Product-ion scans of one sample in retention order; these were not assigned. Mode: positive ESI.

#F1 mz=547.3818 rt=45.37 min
547.3801	100
146.9808	13
341.3020	5
384.7730	4
474.4438	4
487.2766	3
246.9796	3
490.9937	3
408.3634	3
342.3234	3
502.7894	3
426.8168	2
123.1159	2
184.0738	2

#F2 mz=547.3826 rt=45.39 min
547.3821	100
146.9814	5
341.3044	5
424.7654	4
474.4304	4
193.0541	3
487.2844	3

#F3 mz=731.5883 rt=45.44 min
184.0738	100
728.4694	18
462.2882	9
729.4608	8
322.3443	8
593.5336	8
185.0749	7

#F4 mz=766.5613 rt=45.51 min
184.0738	100
185.0789	17
625.5187	10
95.0818	7
164.0092	7
514.4610	7
638.4656	6
339.2920	5
507.8521	5
764.8835	5
516.4738	5
337.2901	4
504.4708	4
265.2547	4
697.4816	4
577.5458	4
515.4653	4
125.0015	4
623.5074	3
133.0956	3
628.5339	3

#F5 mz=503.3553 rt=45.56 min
503.3581	100
421.8158	8
303.8959	6
368.8710	4
501.4545	4

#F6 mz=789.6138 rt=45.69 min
184.0739	100
789.6169	28
185.0792	21
787.6071	14
786.6022	12
186.0764	6
184.0277	6
603.5189	6
146.9809	5
785.5825	5
163.0167	5
707.1995	5
295.2362	5
125.0009	4
745.4373	4
780.5309	3
787.5046	3
666.4644	3

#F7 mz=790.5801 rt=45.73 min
184.0729	100
788.6038	15
787.5928	15
146.9811	12
787.6271	10
186.0890	8
603.5486	7
786.5782	7
787.0870	7
647.5070	7
730.7422	6
267.2601	6
788.4821	6
185.0761	6
337.2638	6
585.5294	5
98.9817	5
606.5240	5

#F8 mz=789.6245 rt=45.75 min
184.0724	100
786.6075	28
787.6140	17
789.6304	14
185.0745	13
785.5980	11
462.2262	8
211.1481	8
124.9974	8
434.2695	6
569.7453	6
421.7626	6
542.4940	6
146.9765	5
787.4981	5
603.5090	4
746.4512	4
784.5984	4
653.5248	4
525.3736	4

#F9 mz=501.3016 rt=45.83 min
461.2628	100
341.3012	65
120.9651	33
462.2724	32
342.3107	31
195.0023	28
443.2423	26
381.3078	23
226.9404	21
477.2138	20
158.9755	19
366.2482	17
380.7434	17
461.3847	17
444.2745	16
196.0098	14
477.2633	14
458.7990	13
308.9858	12
467.3543	11

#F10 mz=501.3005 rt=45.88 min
461.2664	100
341.3066	42
443.2527	34
462.2625	20
381.2989	14
195.0019	13
120.9630	12
176.9955	11
342.3121	11
290.9461	9
109.1013	9
164.0045	8
144.0030	8
279.9681	8
225.9974	7
271.1473	7
444.2398	7
431.9324	7
479.7798	7
470.7904	6
363.2875	6
285.2816	5

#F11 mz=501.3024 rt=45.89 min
461.2663	100
341.3065	60
443.2524	29
462.2642	19
195.0047	14
381.2963	13
120.9647	12
501.2963	8
290.9393	8
459.2254	7
176.9932	7
364.9600	6
402.7886	6
390.3697	6
342.3116	6
480.2719	6
471.7563	5
497.8277	5
308.9489	5
460.2252	5
226.9534	5
338.2029	5

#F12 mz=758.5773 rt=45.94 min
184.0732	100
185.0794	16
186.0800	9
756.5479	9
754.5668	8
436.7633	7
465.2510	7
98.9834	7
482.3205	7
264.2659	6
755.5474	5
756.5276	5

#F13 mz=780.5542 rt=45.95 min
184.0733	100
780.5522	13
146.9863	10
479.1938	7
147.9928	7
125.0017	7
459.7083	6
167.9820	6
185.0782	6
389.3379	5
738.1749	5
754.5436	5
465.2362	4

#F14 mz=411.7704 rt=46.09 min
411.7701	100
319.1877	94
339.2220	81
337.2068	75
343.2309	69
323.2230	64
368.8832	60
321.2063	55
371.2670	52
390.7382	51
343.2038	48
409.2710	48
207.1238	40
340.2541	36
300.9042	35

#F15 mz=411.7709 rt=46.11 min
337.2065	100
411.7649	83
371.7706	72
319.1985	69
357.2306	61
345.2102	59
138.9875	54
343.1876	52
371.2581	51
180.9539	48
163.0199	42
320.2036	40
380.2657	37
184.0652	36
317.1804	36
341.2141	36
339.2222	34
393.2576	33
340.2214	32

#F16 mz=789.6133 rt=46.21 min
184.0720	100
786.5883	34
787.6062	22
185.0782	18
785.5825	11
789.6177	10
603.5282	9
124.9995	9
103.9810	5
229.1914	5
104.1119	5
146.9809	5
747.5246	5
184.1143	4
651.5473	4
726.5737	4
730.4926	3
733.5408	3

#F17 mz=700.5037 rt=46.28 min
184.0720	100
185.0781	9
49.9603	5
685.5732	5
125.0019	5
517.4486	4
700.5018	4
146.9874	4
515.4637	4
641.4001	3
487.2880	3
546.3607	3

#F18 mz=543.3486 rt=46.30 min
487.2775	100
104.1068	36
146.9823	32
488.2742	16
543.3534	15
342.3079	12
541.3299	12
498.5004	11
543.3420	11
341.3073	10
105.1151	10
443.2690	8
540.3251	8
402.7797	7
477.2260	6

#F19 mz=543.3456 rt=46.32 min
487.2802	100
104.1080	38
341.3065	35
488.2773	30
146.9811	16
443.2621	8
176.9977	8
514.3201	7
539.5312	6
342.3159	6
489.9807	6
541.3551	5
240.0991	5
480.7843	4
489.2843	4

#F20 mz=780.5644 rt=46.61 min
184.0739	100
780.5662	25
575.5120	6
723.5120	6
482.8305	5
146.9740	5
504.3447	4
603.5367	4
754.5079	4
725.5302	4
764.4896	4

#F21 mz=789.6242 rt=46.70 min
184.0744	100
786.5883	26
787.6188	19
787.5853	15
789.6281	14
725.5583	12
666.4926	10
125.0030	8
185.0762	8
146.9782	8
785.5807	8
57.9909	6
542.4858	5
240.0278	5
503.2692	5
186.0812	5
543.4842	4
682.4487	4
653.5599	4
667.4807	4
769.6080	4
522.3468	3

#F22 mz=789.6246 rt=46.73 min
184.0738	100
786.5991	27
787.6035	16
185.0808	14
785.5935	6
146.9860	6
666.4838	6
130.1379	4
542.4951	3
670.7343	3
787.5001	3
524.3893	3
726.5740	3
444.2366	3
186.0772	3
786.7153	3
607.5038	3
725.5446	2

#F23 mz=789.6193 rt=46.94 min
184.0740	100
786.6027	30
787.6028	18
185.0742	13
725.5665	12
785.5947	10
789.6171	8
186.0712	8
124.9946	7
542.5115	5
784.5795	5
444.2244	5
667.4749	4
726.5544	4
666.4724	4
732.5079	4
147.9806	4
731.4830	4
109.0996	3
787.2868	3
166.0594	3
146.9835	3

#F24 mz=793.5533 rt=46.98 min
184.0729	100
725.5435	24
666.4679	18
146.9808	18
185.0781	16
542.4922	15
667.4800	14
726.5587	14
543.4990	12
793.5514	11
166.0622	9
753.4902	8
520.5328	7
133.0843	7
531.8558	7
784.6119	7
791.1966	6
727.5803	6
651.4995	5
146.0088	5
544.4838	5
651.5540	4

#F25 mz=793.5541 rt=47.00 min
184.0742	100
542.4905	51
726.5624	31
666.4786	29
543.4975	27
793.5511	19
725.6142	17
185.0703	17
790.5413	16
668.4786	16
667.4734	15
727.5816	15
725.5563	14
146.9821	13
136.1125	11
655.5688	10
760.5096	10
542.5593	9
651.5286	9
709.7476	9
791.5521	9
789.6315	9

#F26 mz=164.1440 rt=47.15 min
164.1432	100
134.0962	34
135.1014	30
149.1186	20
150.1247	10
148.1046	6
121.0865	4
162.1251	4
120.0828	4
136.1082	4
147.9349	4
125.9835	3

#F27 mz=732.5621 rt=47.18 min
184.0731	100
732.5529	19
730.5325	16
730.9836	9
184.1100	8
727.5395	6
275.1586	6
308.2954	5
729.9447	5
730.9481	5
730.6783	5
542.4875	4
728.5944	4

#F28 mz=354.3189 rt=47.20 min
184.0725	100
264.2690	68
265.2725	29
124.9978	19
166.0626	11
236.2453	10
313.2838	9
331.3067	8
256.2724	7
343.2840	6
185.0826	6
295.2796	6
338.8591	6
332.2873	5

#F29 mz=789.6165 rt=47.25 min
184.0737	100
786.5970	32
185.0768	17
787.6060	17
789.6119	12
725.5681	9
726.5671	8
785.5766	7
786.6920	5
651.5316	5
542.4799	5
186.0880	4
666.4636	4
135.8900	4
146.9841	4
711.9320	4
124.9946	3
729.4611	3
543.4846	3
785.7274	3

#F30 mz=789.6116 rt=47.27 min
184.0737	100
786.5943	31
787.6015	31
785.5909	12
542.5031	9
185.0735	9
725.5527	7
609.5001	5
542.4698	5
186.0810	5
608.2268	5
543.4874	5
603.5375	5
666.4689	4
653.5507	4
705.4706	4
124.9991	4
543.5621	3
503.2697	3
444.2140	3
558.7970	3
651.5208	3

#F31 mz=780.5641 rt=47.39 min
184.0735	100
780.5572	28
597.4908	9
146.9805	8
725.5634	8
389.2939	7
185.0750	7
778.2998	7
124.9958	5
778.5424	5
330.8784	5
542.4856	4
576.5103	4
726.5416	4

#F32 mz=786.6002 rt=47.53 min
184.0728	100
786.5897	29
784.5812	28
185.0740	7
782.5602	4
146.9836	4
125.0001	3
104.1072	3
783.5621	3
512.2969	2
658.8185	2

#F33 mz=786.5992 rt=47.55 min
184.0739	100
786.5954	16
784.5821	10
185.0749	7
125.0010	3

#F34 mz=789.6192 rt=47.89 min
184.0726	100
786.5956	40
787.6028	25
185.0765	16
725.5560	9
726.5650	8
789.6191	8
785.5712	8
667.4872	7
542.4835	6
186.0799	6
666.4585	6
713.6723	5
109.1126	4
177.1720	4
652.5016	4
785.7505	4
265.2683	4
146.9815	3
124.9970	3
525.3771	3
647.5085	3

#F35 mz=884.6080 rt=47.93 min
884.6053	100
881.7234	4
627.4617	4
634.1295	4
721.1766	4
795.6013	4
881.5790	4
497.4773	3
184.0788	3
569.4490	3
602.4707	3
758.4757	2

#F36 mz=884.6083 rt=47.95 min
884.5977	100
882.5948	4
184.0842	4
309.1064	4
758.5159	3
757.5126	3
881.6795	3
882.8159	3
146.9769	2
699.4928	2
867.6902	2

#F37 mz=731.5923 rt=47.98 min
184.0739	100
185.0741	13
669.5018	10
727.5627	8
98.9947	7
728.5809	7
729.5497	6
589.5881	6
124.9976	5
186.0710	5
728.5366	4
550.7944	4
729.4435	4

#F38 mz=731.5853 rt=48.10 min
184.0724	100
731.5831	15
185.0808	11
398.2924	7
727.5616	7
726.5622	6
547.7822	6
183.8844	6
686.4443	6
687.4608	5
729.4451	5
605.7159	4
728.5629	4

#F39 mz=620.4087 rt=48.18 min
311.2949	100
620.4114	89
340.3543	80
340.2250	38
137.1094	33
298.0431	31
183.8196	30
617.3871	26
618.5477	25
300.8951	24
341.3503	21
364.2287	21
249.1635	20

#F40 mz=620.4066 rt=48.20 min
311.2927	100
340.3567	99
620.4108	88
616.8788	34
618.3978	28
312.2947	26

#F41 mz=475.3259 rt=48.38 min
475.3232	100
473.3434	62
146.9763	8
457.3175	5

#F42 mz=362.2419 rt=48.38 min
362.2401	100
226.9456	12
300.8900	10
282.8643	9
158.9679	8

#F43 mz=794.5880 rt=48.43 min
184.0744	100
666.4818	25
542.4718	17
725.5657	16
792.5812	15
755.3598	13
544.4932	11
146.9848	11
651.5246	11
655.5687	9
130.1697	8
653.5530	8
161.1417	8
136.1150	7
668.4830	7
185.0778	7
667.4692	7
791.5092	7
760.0175	6
782.5480	6

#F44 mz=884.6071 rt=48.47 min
884.6030	100
640.4414	4
757.5228	4
377.2662	3
693.4295	3
866.6700	3
816.6042	3
317.2195	3
722.5685	3
795.6002	2
816.5521	2
796.6157	2
146.9797	2
882.5072	2
643.5081	2
184.0688	2
569.4293	2
723.6605	2

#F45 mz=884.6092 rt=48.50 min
884.6025	100
881.6747	3
867.6610	2
816.5986	2
817.5848	2
261.0356	2
755.5062	2
768.4790	2
743.5591	2
795.5985	2
629.4819	2
757.4823	2
796.6149	2
513.3428	2
881.8517	2
882.5001	2
347.0958	2
666.4786	2
725.5782	2
809.6417	2
880.6234	2
337.2549	1

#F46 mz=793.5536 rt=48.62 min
184.0720	100
793.5582	21
651.5523	17
542.4882	17
146.9838	16
725.5446	14
727.5694	12
666.4846	12
790.5441	9
543.4882	8
542.5641	8
136.1175	8
667.4933	8
655.5626	7
185.0744	6
789.6155	6
592.6042	6
186.0792	5
755.3238	5
786.5946	5

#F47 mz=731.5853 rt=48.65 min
184.0726	100
185.0717	22
727.5756	14
292.2268	9
184.1069	8
146.9801	8
589.5342	8
124.9988	8
703.5895	7
340.2891	6
728.5635	6
729.4550	6
725.5673	6
339.2784	6
186.0799	5
728.4850	5

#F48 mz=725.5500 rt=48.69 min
361.2728	100
725.5463	89
542.4919	78
184.0739	42
364.2614	41
203.1812	37
133.1053	35
543.4931	32
362.2664	27
685.4188	25
686.4373	23
484.2761	23
666.4946	20
584.5118	18
121.1002	16
279.2652	16
109.0992	14
95.0823	14
485.2834	13
105.0690	13
120.0888	12
666.4822	12

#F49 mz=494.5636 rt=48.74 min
494.5657	100
492.3419	11
382.8398	10
352.0272	8
448.8518	6
242.2775	5
492.2720	5

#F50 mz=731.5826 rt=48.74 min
184.0728	100
731.5790	29
686.4262	10
589.5585	7
663.4286	7
544.4791	7
339.2899	6
185.0730	6
124.9983	4

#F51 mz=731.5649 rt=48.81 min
184.0724	100
339.2780	11
185.0729	10
729.5353	8
383.2453	6
642.5969	6
728.5264	6
125.0037	5
392.3131	5
590.5776	5
729.0084	4
550.7833	4

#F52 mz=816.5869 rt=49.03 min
184.0741	100
813.6691	29
814.6639	26
151.1295	25
150.1274	21
814.5598	18
633.5302	18
816.5897	16
813.5939	15
146.9810	13
809.5710	12
757.5302	10
612.5185	10
757.4790	9
673.5328	7
99.0720	7
613.5463	7
808.6029	7
812.6293	7
125.0016	6
752.5105	6
635.5586	6

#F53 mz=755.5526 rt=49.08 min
184.0743	100
753.5903	9
752.5182	8
389.3004	8
752.5393	7
185.0745	6
752.5052	6
671.4460	6
146.9798	5
725.5241	4
548.4572	4
120.9664	4
325.2209	4
149.1510	4
670.4401	4
667.1124	4
339.3788	4
755.5508	4
279.2599	4
571.5480	3
547.4555	3
125.0070	3

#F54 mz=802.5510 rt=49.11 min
184.0726	100
146.9822	20
780.5590	9
799.6586	8
725.5536	8
645.4893	7
603.5245	6
747.4928	6
621.5045	5

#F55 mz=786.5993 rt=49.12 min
184.0732	100
786.5982	42
185.0756	8
784.5743	7
782.5496	5
784.4782	5
781.5353	4
420.8113	4
599.5251	4
783.6261	4
122.0923	4
645.4663	4
758.5717	4
782.6085	4
151.1394	3
651.5066	3
146.9793	3
646.4777	3
601.5577	3
597.4852	2
608.5457	2
649.5039	2

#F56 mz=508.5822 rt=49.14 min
508.5747	100
272.3174	9
284.2991	8
505.3168	5

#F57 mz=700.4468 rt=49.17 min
184.0753	100
185.0778	14
700.4437	11
253.8413	6
244.1672	6
303.1973	5
150.1315	5
634.2612	5
697.2542	5
338.2776	3
697.5964	3

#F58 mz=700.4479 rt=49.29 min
184.0730	100
183.9682	6
185.0762	4

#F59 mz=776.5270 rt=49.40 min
184.0701	100
597.4884	98
146.9829	94
575.5087	66
721.4683	53
185.9856	37
776.5292	36
725.5289	33
465.2450	33
576.5269	30
773.6110	28
147.9900	26
502.3167	26
576.4811	26
722.4536	21
542.4946	20
441.2274	20
774.5479	20
593.4686	19
599.5690	19
774.6330	18
479.3441	17

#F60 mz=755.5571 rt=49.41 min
184.0738	100
753.5519	6
752.5283	5
185.0753	5
725.5377	4
726.5576	4
146.9825	4
125.0020	4
713.4005	3
184.0117	3
755.5468	3
104.1096	3
63.9184	3
389.3023	2
575.4907	2
751.8212	2
95.0920	2
106.0716	2

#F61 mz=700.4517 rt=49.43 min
184.0736	100
185.0795	12
700.4514	11
90.0126	7
117.0908	7
264.2769	6
125.0019	6
563.5499	5
146.9812	5

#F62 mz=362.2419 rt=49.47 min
362.2435	100
158.9654	10
232.0510	8
300.8859	8
282.8636	8
226.9540	6

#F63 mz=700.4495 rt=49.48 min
184.0750	100
700.4500	16
124.9973	7
430.8971	7
698.4810	6
698.5285	6
697.6579	5
185.0719	5
335.2206	5
311.2909	5
696.6851	5

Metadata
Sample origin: Homo sapiens
Instrument: maXis
Study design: Metabolomics of human cystic fibrosis lung tissue samples analysed by mass spectrometry.
Clinical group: cystic fibrosis
Method: maXis instrument
Material: lung tissue
Dataset: CysticFibrosis LungTissue
Repository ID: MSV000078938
